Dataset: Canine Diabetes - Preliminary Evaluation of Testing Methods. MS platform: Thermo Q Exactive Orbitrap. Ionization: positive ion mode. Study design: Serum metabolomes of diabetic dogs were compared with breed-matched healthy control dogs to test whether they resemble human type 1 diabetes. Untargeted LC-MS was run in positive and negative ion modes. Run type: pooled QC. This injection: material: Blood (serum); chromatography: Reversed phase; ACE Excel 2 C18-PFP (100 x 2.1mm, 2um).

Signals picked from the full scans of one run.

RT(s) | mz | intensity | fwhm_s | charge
58 | 175.1073 | 5.5e6 | 2 | 1
58 | 177.0865 | 3.0e6 | 19 | 1
58 | 249.1074 | 4.8e6 | 3 | 1
59 | 203.1497 | 5.1e6 | 2 | 1
60 | 120.0653 | 4.3e6 | 2 | 1
61 | 144.1016 | 1.4e8 | 3 | 1
61 | 287.1958 | 2.6e7 | 2 | 1
61 | 166.0835 | 2.5e6 | 3 | 1
61 | 79.0178 | 2.4e6 | 8 | -
62 | 99.5310 | 4.2e6 | 12 | -
64 | 141.0656 | 1.3e7 | 2 | 1
64 | 108.0387 | 4.9e6 | 2 | -
64 | 161.0117 | 4.7e6 | 3 | 1
64 | 105.0384 | 5.3e6 | 2 | 1
64 | 96.5308 | 3.7e6 | 2 | -
66 | 118.0860 | 1.1e9 | 2 | 1
66 | 72.0807 | 7.0e7 | 2 | 1
66 | 315.0787 | 2.1e7 | 3 | 1
66 | 119.0832 | 3.4e6 | 2 | -
68 | 217.1177 | 2.4e6 | 2 | 1
68 | 160.0964 | 3.0e6 | 2 | 1
68 | 181.0524 | 2.2e6 | 2 | 1
68 | 171.0760 | 7.0e6 | 2 | 1
69 | 175.0310 | 3.5e6 | 2 | -
70 | 205.1177 | 1.6e7 | 1 | 1
70 | 119.0176 | 4.1e6 | 4 | 1
70 | 174.9910 | 3.6e6 | 5 | 1
70 | 118.0497 | 4.6e6 | 2 | 1
70 | 128.0229 | 3.2e6 | 4 | 1
70 | 148.0965 | 1.1e7 | 2 | 1
70 | 146.1173 | 1.6e7 | 1 | 1
71 | 103.5203 | 3.9e6 | 5 | -
71 | 189.0865 | 7.1e6 | 9 | 1
71 | 235.0918 | 6.5e6 | 9 | 1
71 | 115.0283 | 8.1e6 | 5 | -
72 | 130.0861 | 2.8e7 | 3 | 1
73 | 280.1385 | 3.6e6 | 2 | 1
73 | 156.0765 | 2.6e6 | 2 | 1
73 | 146.1173 | 4.7e7 | 2 | 1
74 | 144.1017 | 7.7e6 | 2 | 1
